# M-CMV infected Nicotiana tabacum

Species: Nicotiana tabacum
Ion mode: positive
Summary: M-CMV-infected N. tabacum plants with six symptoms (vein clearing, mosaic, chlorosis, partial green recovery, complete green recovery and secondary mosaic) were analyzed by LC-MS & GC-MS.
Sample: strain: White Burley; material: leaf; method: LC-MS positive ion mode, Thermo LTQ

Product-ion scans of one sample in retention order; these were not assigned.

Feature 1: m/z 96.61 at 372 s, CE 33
      Mass  intensity
     95.90        999
     96.98        389

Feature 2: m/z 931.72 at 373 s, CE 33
      Mass  intensity
    347.22         16
    405.28         21
    491.53         51
    492.51         11
    519.57         26
    653.51        999
    654.58        265
    681.62        440
    682.60        121
    769.60         56
    770.69         26

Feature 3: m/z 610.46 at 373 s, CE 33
      Mass  intensity
    243.30         16
    244.14         11
    245.35         28
    261.29         38
    262.26         33
    263.25         74
    267.02         28
    281.19         11
    313.40        999
    314.48        133
    315.48         12
    325.48         11
    331.21         33
    335.39        123
    336.43        138
    337.45        583
    355.14        116
    356.19         25
    573.78         47
    574.77        309
    575.71        606
    591.38         98
    592.47        498
    593.57        222

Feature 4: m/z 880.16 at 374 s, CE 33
      Mass  intensity
    286.97        181
    371.19        273
    577.75        278
    578.84        353
    579.72        953
    594.44        275
    595.41        137
    597.61        235
    599.64        259
    600.61        161
    601.64        967
    602.72        999
    603.63        146
    605.78        429
    607.80        744
    619.52        175
    653.89        157
    741.82        142
    791.61        170
    829.74        129
    832.55        214
    833.49        168
    837.12        136
    843.78        179
    844.90        141
    848.65        135
    860.70        180
    861.71        433

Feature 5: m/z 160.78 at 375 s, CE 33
      Mass  intensity
    127.76         52
    128.93        999
    142.11         12
    143.06         84
    144.03         29
    147.01         11
    160.91         20

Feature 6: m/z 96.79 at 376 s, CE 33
      Mass  intensity
     95.91        999
     96.83        488

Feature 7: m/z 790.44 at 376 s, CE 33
      Mass  intensity
    495.62         17
    497.46         13
    509.58         18
    510.62         12
    511.42         13
    519.56         50
    520.53         19
    521.65         35
    522.61         12
    533.43         42
    534.49         16
    535.55         17
    603.55         68
    605.65        999
    626.84         12
    770.62         13
    771.54         16

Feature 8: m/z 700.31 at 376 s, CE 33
      Mass  intensity
    250.78         21
    252.95         31
    269.23         33
    315.15         40
    357.40        508
    358.44         76
    369.27         16
    375.10        131
    385.21         23
    411.25         44
    425.60         21
    427.42         42
    429.41        999
    430.46        252
    435.12         16
    439.63         25
    453.50         21
    481.35         20
    537.60         42
    662.58         29
    663.33         27
    664.50         36
    665.72         28
    668.68         23
    681.11        275
    681.78        293
    682.79        214
    683.73        132

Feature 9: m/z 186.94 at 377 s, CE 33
      Mass  intensity
     82.04         12
     87.93         40
    102.04         12
    109.00         17
    110.06         12
    111.11         19
    118.09         13
    122.98         28
    126.94         24
    129.96         13
    130.89         16
    140.09         24
    141.24         25
    142.14         34
    150.53         29
    151.21         60
    152.05         16
    153.83        179
    154.89        389
    156.96         13
    157.95         24
    159.00         38
    168.04        200
    169.03        999
    170.06        170
    171.84         24
    172.93         45
    187.06         35

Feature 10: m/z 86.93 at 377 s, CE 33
      Mass  intensity
     85.99         48
     86.91        999

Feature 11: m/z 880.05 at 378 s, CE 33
      Mass  intensity
    287.19         27
    474.65         14
    505.46         16
    575.88         21
    579.07         15
    582.52         15
    594.35         52
    595.51         15
    601.72        999
    602.78         69
    603.85         38
    605.93         15
    612.18         23
    619.06         39
    619.71         79
    625.65         18
    627.71         14
    637.51         25
    767.61         17
    792.65         21
    798.03         40
    815.41         19
    823.62         19
    833.30         34
    846.23         26
    848.45         18
    860.39         46
    861.50        132

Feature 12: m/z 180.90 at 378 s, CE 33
      Mass  intensity
    132.06         49
    133.01        684
    134.07        999
    135.07        196
    145.01         12
    148.15         64
    148.84        892
    152.02         15
    153.09         13
    160.98         23
    162.11         82
    163.05        450
    164.08         34
    166.30         17
    166.93         25
    181.11         11

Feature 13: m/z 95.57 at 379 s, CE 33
      Mass  intensity
     94.98        661
     95.93        999

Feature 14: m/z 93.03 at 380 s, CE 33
      Mass  intensity
     60.91         36
     66.16         16
     73.79         11
     75.04          7
     93.10        999

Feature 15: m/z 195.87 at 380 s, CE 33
      Mass  intensity
    163.16        104
    163.91        999
    177.01         21
    178.04         23
    179.06         12
    181.04         10
    181.86         36

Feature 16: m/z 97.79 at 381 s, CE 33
      Mass  intensity
     54.97         10
     68.93         27
     97.89        999

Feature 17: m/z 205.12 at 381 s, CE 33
      Mass  intensity
    148.98         29
    159.07         12
    168.85         83
    170.05        324
    172.96         34
    173.98         12
    186.08        566
    187.10        999
    188.09         42

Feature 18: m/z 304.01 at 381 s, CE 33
      Mass  intensity
    110.96         17
    199.14        206
    270.95         48
    271.99         26
    285.15         31
    285.87         20
    286.85        999
    288.80         28
    289.93         15

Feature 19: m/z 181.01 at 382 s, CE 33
      Mass  intensity
    131.93         42
    132.92        578
    134.01        999
    134.95        201
    147.84         43
    148.88        266
    161.02         21
    162.12         81
    162.96        395
    164.10         29
    165.88         15

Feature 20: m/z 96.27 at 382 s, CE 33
      Mass  intensity
     68.88          5
     95.93        999

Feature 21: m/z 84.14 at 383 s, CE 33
      Mass  intensity
     83.03         13
     83.87        999

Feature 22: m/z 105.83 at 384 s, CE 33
      Mass  intensity
     59.77         56
     72.81         39
     76.89         25
     86.87         38
     87.96         80
     89.01         31
    105.91        999

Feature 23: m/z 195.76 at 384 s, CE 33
      Mass  intensity
    163.87        999
    178.01         12
    181.66         52

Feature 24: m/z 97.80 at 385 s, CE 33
      Mass  intensity
     69.02         12
     97.96        999

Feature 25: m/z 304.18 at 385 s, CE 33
      Mass  intensity
    110.95         15
    198.54         17
    199.17        144
    270.91         17
    271.99         24
    285.50         29
    286.85        999

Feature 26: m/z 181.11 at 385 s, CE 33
      Mass  intensity
    132.07         39
    133.06        618
    134.02        999
    135.06        213
    136.14         21
    147.94         19
    148.94        130
    152.06         12
    160.88         27
    162.02         66
    163.08        277
    164.09         40

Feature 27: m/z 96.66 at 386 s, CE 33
      Mass  intensity
     95.89        522
     96.83        999

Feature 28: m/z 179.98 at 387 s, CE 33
      Mass  intensity
    104.91         23
    122.82         19
    131.93        182
    132.95        789
    134.03        555
    135.02        296
    136.00         20
    137.03         22
    144.00         12
    144.89         11
    147.16         43
    148.05         50
    148.99         14
    151.05         96
    152.15         44
    153.15         12
    159.99         15
    160.98         82
    162.11        185
    162.95        999
    165.89         25
    180.15         28

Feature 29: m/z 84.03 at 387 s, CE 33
      Mass  intensity
     83.94        999

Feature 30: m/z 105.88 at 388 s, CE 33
      Mass  intensity
     57.95         14
     58.92         10
     59.79         31
     72.87         49
     73.80         20
     76.91         22
     86.94         62
     88.00         92
     88.92         60
    106.04        999
